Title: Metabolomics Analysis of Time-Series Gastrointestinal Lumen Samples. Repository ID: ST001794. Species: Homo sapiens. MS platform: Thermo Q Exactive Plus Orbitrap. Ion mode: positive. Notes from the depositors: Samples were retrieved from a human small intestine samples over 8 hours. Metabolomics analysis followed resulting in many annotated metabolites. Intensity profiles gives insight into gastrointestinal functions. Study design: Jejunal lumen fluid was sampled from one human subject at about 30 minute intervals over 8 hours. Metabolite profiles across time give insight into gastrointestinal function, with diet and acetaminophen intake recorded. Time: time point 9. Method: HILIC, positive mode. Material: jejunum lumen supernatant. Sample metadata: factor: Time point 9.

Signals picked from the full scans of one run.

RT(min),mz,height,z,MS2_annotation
1.76,88.0759,3.1e6,-,
1.77,332.3319,7.0e6,1,C23H42N+
1.79,181.0724,9.8e6,1,
1.79,123.0555,9.2e6,1,
1.80,151.0969,3.3e6,-,
1.88,314.1718,1.0e7,1,C14H24N3O5+
1.88,269.1139,8.5e6,1,C12H17N2O5+
1.88,141.0007,2.5e6,-,
1.90,88.0759,3.0e6,-,
1.96,118.0655,2.6e6,-,
1.97,185.1289,5.6e6,1,C9H17N2O2+
1.98,217.1200,7.2e6,1,
2.06,122.0967,9.2e6,-,C8H12N+
2.06,227.1759,6.6e6,1,C12H23N2O2+
2.07,88.0759,3.1e6,-,
2.10,83.0605,5.6e6,-,
2.10,214.2532,4.2e6,1,
2.14,141.0007,2.6e6,-,
2.14,88.0759,2.7e6,-,
2.15,88.0759,3.2e6,-,
2.17,118.0654,2.9e6,-,
2.20,88.0759,3.0e6,-,
2.21,83.0605,5.4e6,-,
2.23,88.0759,2.9e6,-,
2.25,153.0662,3.2e6,1,C7H8N2O2 [M+H]+
2.27,141.0007,2.4e6,-,
2.30,118.0654,2.7e6,-,
2.31,122.0967,1.2e7,1,C8H12N+
2.31,88.0759,3.1e6,-,
2.40,141.0007,2.5e6,-,
2.40,83.0606,5.4e6,-,
2.41,118.0654,2.8e6,-,
2.43,88.0759,3.0e6,-,
2.50,88.0759,3.1e6,1,
2.53,83.0606,5.1e6,1,
2.53,118.0654,2.6e6,-,
2.53,122.0967,9.5e6,-,C8H12N+
2.53,83.0605,5.3e6,1,
2.58,118.0655,2.4e6,-,
2.60,83.0606,5.4e6,-,
2.63,118.0655,2.5e6,-,
2.64,118.0654,2.7e6,-,
2.65,88.0759,3.1e6,-,
2.65,96.0446,3.0e6,-,
2.68,130.1594,8.7e6,1,
2.69,83.0606,5.4e6,-,
2.70,96.0446,4.1e6,1,
2.70,88.0759,3.1e6,-,
2.75,174.0918,3.6e6,1,
2.75,570.3109,3.1e6,-,C29H48NO8S+
2.76,88.0759,2.9e6,-,
2.79,118.0655,2.5e6,-,
2.81,83.0605,5.4e6,-,
2.83,88.0759,3.0e6,-,
2.83,118.0654,2.8e6,-,
2.84,83.0605,5.6e6,-,
2.87,83.0605,5.6e6,-,
2.89,118.0655,2.6e6,-,
2.91,61.0399,1.2e8,1,
2.92,61.0400,1.1e8,1,
2.94,274.1227,2.4e6,1,C11H20N3O3S+
2.94,61.0399,1.4e8,1,
2.95,121.0723,4.5e6,1,
2.96,456.1946,3.6e6,1,
2.96,118.0654,2.7e6,-,
2.98,83.0605,5.5e6,-,
2.98,61.0400,5.6e7,-,
3.01,88.0759,3.0e6,-,
3.02,122.0967,8.9e6,-,C8H12N+
3.04,61.0400,1.1e7,-,
3.05,88.0759,3.1e6,-,
3.06,122.0967,8.6e6,-,C8H12N+
3.06,570.3111,2.7e6,1,C29H48NO8S+
3.06,118.0655,2.4e6,-,
3.10,88.0759,3.0e6,1,
3.10,141.0007,2.4e6,-,
3.12,122.0967,8.7e6,-,C8H12N+
3.12,88.0759,3.0e6,-,
3.14,118.0654,2.8e6,-,
3.17,83.0606,5.3e6,-,
3.18,100.0759,9.8e6,-,
3.18,88.0759,3.1e6,-,
3.19,118.0654,2.7e6,-,
3.21,83.0606,5.4e6,-,
3.24,431.3944,2.6e6,1,
3.26,88.0759,3.0e6,-,
3.26,150.1431,1.1e7,-,
3.26,122.0967,9.0e6,-,C8H12N+
3.28,83.0606,5.7e6,-,
3.30,118.0654,2.7e6,-,
3.32,150.1431,4.1e7,-,
3.32,88.0759,3.1e6,-,
3.32,146.1180,3.6e6,1,
3.33,151.1464,3.1e6,-,
3.35,88.0759,3.1e6,-,
3.36,122.0967,1.8e7,1,C8H12N+
3.38,118.0654,2.7e6,-,
3.40,88.0759,3.0e6,-,
3.40,118.0655,2.5e6,1,
3.42,118.0654,2.7e6,1,
3.42,403.3622,2.5e6,-,
3.46,83.0606,6.1e6,-,
3.46,118.0654,2.7e6,-,
3.48,88.0759,3.1e6,-,
3.57,118.0654,2.8e6,-,
3.61,88.0759,3.1e6,-,
3.65,152.0710,8.7e6,-,
3.67,152.0710,9.2e6,1,
3.67,375.3306,2.8e6,1,
3.69,141.0007,2.6e6,1,
3.70,83.0606,5.0e6,-,
3.72,118.0654,2.7e6,-,
3.73,88.0759,3.0e6,-,
3.78,118.0654,2.7e6,-,
3.78,88.0759,3.1e6,-,
3.79,102.1280,5.7e6,1,C6H16N+
3.80,122.0967,8.9e6,-,C8H12N+
3.82,118.0654,2.8e6,-,
3.90,448.3069,2.2e7,1,C26H42NO5+
3.90,493.3649,7.0e6,1,
3.91,122.0967,8.5e6,-,C8H12N+
3.91,88.0759,3.1e6,-,
3.91,118.0654,2.9e6,-,
3.94,88.0759,3.0e6,-,
3.96,100.0759,9.7e6,-,
3.97,88.0759,3.1e6,-,
4.00,118.0654,2.7e6,-,
4.01,122.0967,8.6e6,-,C8H12N+
4.01,83.0606,5.2e6,-,
4.02,88.0759,3.1e6,-,
4.05,118.0654,2.8e6,-,
4.09,118.0654,2.6e6,-,
4.10,88.0759,3.1e6,-,
4.12,141.0008,2.6e6,-,
4.12,118.0654,2.6e6,-,
4.14,83.0606,5.3e6,-,
4.17,88.0759,3.2e6,-,
4.19,118.0654,2.7e6,-,
4.20,108.0810,2.7e6,1,C7H10N+
4.22,83.0606,5.4e6,-,
4.22,252.1099,3.0e6,1,
4.25,141.0007,2.5e6,-,
4.25,88.0759,3.2e6,-,
4.26,83.0606,5.5e6,-,
4.26,88.0759,3.2e6,-,
4.35,118.0654,2.7e6,-,
4.37,83.0606,5.8e6,-,
4.38,118.0655,2.5e6,-,
4.43,118.0654,2.8e6,-,
4.47,83.0606,5.9e6,-,
4.47,204.1026,4.5e6,1,
4.55,122.0967,1.0e7,-,C8H12N+
4.55,88.0759,3.2e6,-,
4.56,118.0654,2.8e6,-,
4.58,432.3120,1.2e7,1,C26H42NO4+
4.58,122.0968,1.1e7,-,C8H12N+
4.58,495.3806,4.5e6,1,C28H51N2O5+
4.60,83.0606,6.2e6,-,
4.61,100.0759,9.4e6,-,
4.62,118.0654,2.9e6,-,
4.67,122.0967,1.1e7,1,C8H12N+
4.69,69.0450,4.2e6,1,
4.70,207.0593,3.1e7,1,
4.70,225.0698,2.4e6,1,C10H13N2O2S+
4.73,150.1030,1.3e7,1,C8H12N3+
4.73,83.0606,6.7e6,-,
4.73,118.0654,2.9e6,-,
4.74,94.0654,1.6e7,1,C6H8N+
4.75,291.2366,8.2e6,1,
4.79,94.0654,8.5e7,1,C6H8N+
4.79,95.0687,5.7e6,1,
4.79,88.0759,3.3e6,-,
4.83,94.0654,5.5e7,-,C6H8N+
4.83,74.0966,5.5e6,1,
4.89,432.3118,3.2e8,1,C26H42NO4+
4.89,414.3012,2.1e8,1,C26H40NO3+
4.89,467.3490,6.4e7,1,C26H47N2O5+
4.89,899.6381,8.2e6,-,C52H87N2O10+
4.89,108.0757,3.7e6,-,
4.89,91.0544,3.3e6,1,
4.89,118.0654,3.1e6,-,
4.90,508.3756,1.9e7,1,
4.92,141.0007,2.8e6,-,
4.93,83.0605,5.2e6,-,
4.94,100.0759,8.5e6,-,
4.95,118.0654,3.3e6,-,
4.95,88.0759,3.0e6,-,
4.98,450.3224,3.9e8,1,C26H44NO5+
4.98,112.5782,4.6e6,-,
4.98,112.5807,2.7e6,-,
5.02,88.0759,3.0e6,-,
5.04,495.3804,8.2e6,1,C28H51N2O5+
5.04,122.0967,7.2e6,-,C8H12N+
5.06,102.1280,2.4e6,-,C6H16N+
5.08,563.3818,6.4e6,1,
5.08,88.0759,3.2e6,-,
5.08,114.0665,2.3e8,1,
5.08,118.0653,3.4e6,-,
5.10,227.1257,1.9e7,1,
5.10,83.0606,7.2e6,-,
5.10,122.0967,6.7e6,-,C8H12N+
5.10,115.0635,2.9e6,1,
5.10,102.1280,2.5e6,-,C6H16N+
5.11,117.0852,1.7e8,1,
5.11,230.1446,2.6e7,1,
5.11,233.1634,9.9e6,1,
5.11,100.0759,9.3e6,1,
5.11,566.4006,2.7e6,1,
5.14,118.0654,3.2e6,-,
5.15,88.0759,3.2e6,-,
5.19,194.1182,3.5e6,-,
5.19,124.0761,5.9e6,1,
5.21,102.1280,2.6e6,-,C6H16N+
5.22,498.2897,6.0e6,1,
5.23,495.3806,3.9e6,1,C28H51N2O5+
5.23,192.1249,3.5e7,1,
5.24,100.0759,8.7e6,-,
5.26,88.0759,3.2e6,-,
5.30,88.0760,2.9e6,-,
5.32,118.0654,3.0e6,-,
5.32,105.1106,2.7e6,-,
5.34,113.1638,8.4e7,1,
5.34,105.1106,1.3e7,1,
5.34,464.2842,2.8e6,1,
5.35,104.1072,2.4e8,1,C5H14NO [M]+
5.35,416.3171,3.2e7,1,C26H42NO3+
5.35,482.2949,4.0e6,1,
5.37,100.0759,8.3e6,-,
5.37,108.1324,5.4e6,1,
5.37,83.0606,4.8e6,-,
5.38,108.1324,5.6e6,1,
5.40,243.1347,3.0e6,1,C11H19N2O4+
5.40,122.0967,5.1e6,-,C8H12N+
5.42,137.0462,3.5e6,1,
5.42,118.0654,3.1e6,-,
5.44,544.3414,3.4e6,1,C26H52NNaO7P+
5.45,141.0007,2.7e6,-,
5.48,522.3570,5.0e6,1,C26H53NO7P+
5.48,88.0759,3.0e6,-,
5.51,520.3413,6.9e6,1,C26H50NO7P [M+H]+
5.52,496.3410,2.7e7,1,C24H51NO7P+
5.52,595.3508,2.6e6,1,
5.53,517.3319,1.1e8,1,
5.53,464.2841,9.8e7,1,
5.53,500.3052,9.0e7,1,
5.53,482.2947,4.8e7,1,
5.53,568.3413,2.7e6,1,LPC 22:6; C30H50NO7P [M+H]+
5.55,544.3413,9.5e6,1,
5.55,122.0967,3.9e6,-,C8H12N+
5.55,591.3195,2.5e6,1,
5.56,524.3724,3.8e7,1,LPC 18:0; C26H54NO7P [M+H]+
5.56,546.3566,3.7e6,1,
5.56,166.0728,3.2e6,1,
5.57,522.3569,2.5e7,1,LPC 18:1; C26H52NO7P [M+H]+
5.58,122.0967,4.1e6,-,C8H12N+
5.59,510.3568,2.9e7,1,
5.59,83.0606,3.6e6,1,
5.60,520.3411,1.1e7,1,LPC 18:2; C26H50NO7P [M+H]+
5.61,465.2508,2.8e6,1,
5.62,496.3409,2.1e8,1,LPC 16:0; C24H50NO7P [M+H]+
5.62,518.3235,3.7e6,1,
5.64,85.1324,3.0e7,1,
5.64,494.3254,1.1e7,1,
5.64,773.3047,4.8e6,1,
5.65,575.3739,1.5e7,1,C29H55N2O7S+
5.65,482.3253,2.7e6,1,
5.65,218.0816,2.5e6,1,
5.65,558.3472,2.5e6,1,C29H52NO7S+
5.67,85.1324,3.4e7,1,
5.67,83.0606,3.3e6,-,
5.69,468.3097,4.1e6,1,LPC 14:0; C22H46NO7P [M+H]+
5.70,279.1712,4.7e6,1,
5.70,76.0759,2.5e6,1,
5.71,88.0759,2.9e6,-,
5.73,122.0967,3.9e6,-,C8H12N+
5.75,110.0603,2.6e7,1,
5.76,141.0008,2.8e6,1,
5.78,83.0607,2.8e6,-,
5.79,279.1712,5.9e6,1,
5.79,118.0654,2.7e6,-,
5.81,466.2999,3.4e6,1,C26H44NO4S+
5.81,581.2942,2.6e6,1,
5.82,475.2928,4.6e6,1,C25H39N4O5+
5.84,122.0968,3.2e6,-,C8H12N+
5.86,88.0760,3.1e6,-,
5.87,466.2940,3.8e6,1,LPE 17:1; C22H44NO7P [M+H]+
5.87,88.0759,3.2e6,-,
5.89,130.0979,6.0e6,1,C5H12N3O+
5.92,344.2555,4.4e6,1,C17H34N3O4+
5.92,83.0606,2.7e6,-,
5.92,298.1155,2.5e6,1,
5.94,118.0654,2.6e6,-,
6.03,118.0655,2.6e6,-,
6.05,118.0654,2.7e6,-,
6.06,141.0008,2.6e6,-,
6.08,265.1191,3.5e6,1,
6.11,141.0007,2.7e6,-,
6.13,112.0508,3.3e6,1,C4H6N3O+
6.13,100.0759,7.7e6,-,
6.15,254.1031,3.7e6,1,
6.15,122.0967,2.6e6,-,C8H12N+
6.17,318.1821,5.7e6,1,
6.21,245.1867,1.5e7,1,
6.21,122.0967,2.5e6,-,C8H12N+
6.22,74.0966,2.9e6,1,
6.24,100.0759,7.4e6,-,
6.24,265.1555,2.7e6,1,C14H21N2O3+
6.25,140.0710,2.8e6,1,C7H10NO2+
6.26,510.3549,3.9e6,1,
6.26,118.0654,2.7e6,-,
6.27,524.3707,1.1e7,1,
6.28,466.3175,4.4e8,1,glycocholic acid; C26H43NO6 [M+H]+
6.28,483.3440,1.4e8,1,C26H47N2O6+
6.28,448.3069,1.2e8,1,glycocholic acid; C26H43NO6 [M+H-H2O]+
6.28,430.2962,8.4e7,1,C26H40NO4+
6.28,412.2857,2.9e7,1,C26H38NO3+
6.28,116.5770,4.8e6,-,
6.28,116.5796,3.0e6,-,
6.29,533.3269,1.1e8,1,
6.29,516.3002,1.9e7,1,
6.29,498.2896,1.8e7,1,
6.29,480.2789,1.1e7,1,
6.29,462.2684,7.1e6,1,
6.34,511.3756,1.2e7,1,
6.34,118.0654,2.7e6,-,
6.36,140.0901,2.4e8,1,
6.39,414.3013,4.8e6,1,C26H40NO3+
6.39,547.3062,3.4e6,1,
6.40,432.3120,7.6e6,1,Glycoursodeoxycholic acid; C26H43NO5 [M+H-H2O]+
6.40,88.0759,2.7e6,-,
6.40,118.0654,2.6e6,-,
6.41,166.0867,7.9e6,1,
6.41,74.0966,4.0e6,-,
6.42,60.0560,3.6e6,-,
6.43,60.0560,4.0e6,-,
6.44,759.2890,2.9e6,1,
6.45,100.0759,7.6e6,-,
6.45,74.0966,4.3e6,-,
6.47,88.0759,2.7e6,-,
6.54,118.0654,2.7e6,-,
6.55,526.3153,4.0e6,1,C24H49NO9P+
6.56,100.0760,6.5e6,-,
6.57,74.0966,6.1e6,1,
6.59,118.0654,2.7e6,1,
6.60,88.0760,2.6e6,-,
6.64,88.0759,2.7e6,-,
6.65,141.0007,2.6e6,-,
6.68,464.1929,3.2e6,1,C23H30NO9+
6.72,74.0966,1.1e7,-,
6.76,74.0966,1.2e7,-,
6.76,118.0654,2.4e6,-,
6.79,231.1710,3.9e6,1,
6.80,118.0654,2.4e6,-,
6.83,88.0760,2.4e6,-,
6.83,74.0966,1.6e7,-,
6.88,74.0966,1.3e7,-,
6.90,74.0966,1.5e7,-,
6.95,74.0966,2.0e7,-,
6.95,352.1626,3.6e6,1,
6.96,111.0920,5.3e6,-,
6.96,118.0865,2.6e6,-,
6.97,205.0978,1.8e7,1,
6.97,188.0712,7.6e6,1,
6.98,213.1482,1.1e7,1,
6.98,212.1419,3.5e6,-,
6.98,195.1152,3.1e6,-,
7.00,166.0867,4.6e7,1,C9H12NO2+
7.00,74.0966,2.3e7,-,
7.00,120.0811,1.4e7,1,C8H10N+
7.00,380.2190,6.5e6,1,
7.00,118.0654,2.4e6,-,
7.01,174.1370,2.0e7,1,
7.01,128.1313,4.1e6,1,
7.01,118.0865,2.5e6,-,
7.02,88.0759,2.5e6,-,
7.05,74.0966,2.5e7,1,
7.06,74.0966,2.7e7,1,
7.08,74.0966,2.7e7,1,
7.09,88.0759,2.4e6,-,
7.13,132.1022,3.5e7,1,
7.13,74.0966,2.7e7,-,
7.13,86.0966,1.1e7,1,
7.13,142.1651,2.6e7,1,
7.13,96.1594,7.7e6,1,
7.15,144.1022,5.8e6,1,
7.16,74.0966,3.0e7,-,
7.18,74.0966,3.3e7,-,
7.20,118.0865,3.3e6,-,
7.20,229.1554,2.6e6,1,
7.23,113.1076,2.5e6,-,C6H13N2+
7.25,74.0966,3.6e7,-,
7.25,139.1234,2.8e6,-,
7.26,113.1076,2.6e6,-,C6H13N2+
7.27,207.1425,3.1e7,1,
7.27,204.1237,5.8e6,1,C9H18NO4+
7.29,74.0966,3.8e7,1,
7.29,127.1430,1.8e8,1,
7.29,118.0865,4.9e7,1,
7.30,86.0966,7.5e6,1,C5H12N+
7.31,132.1022,1.7e7,1,
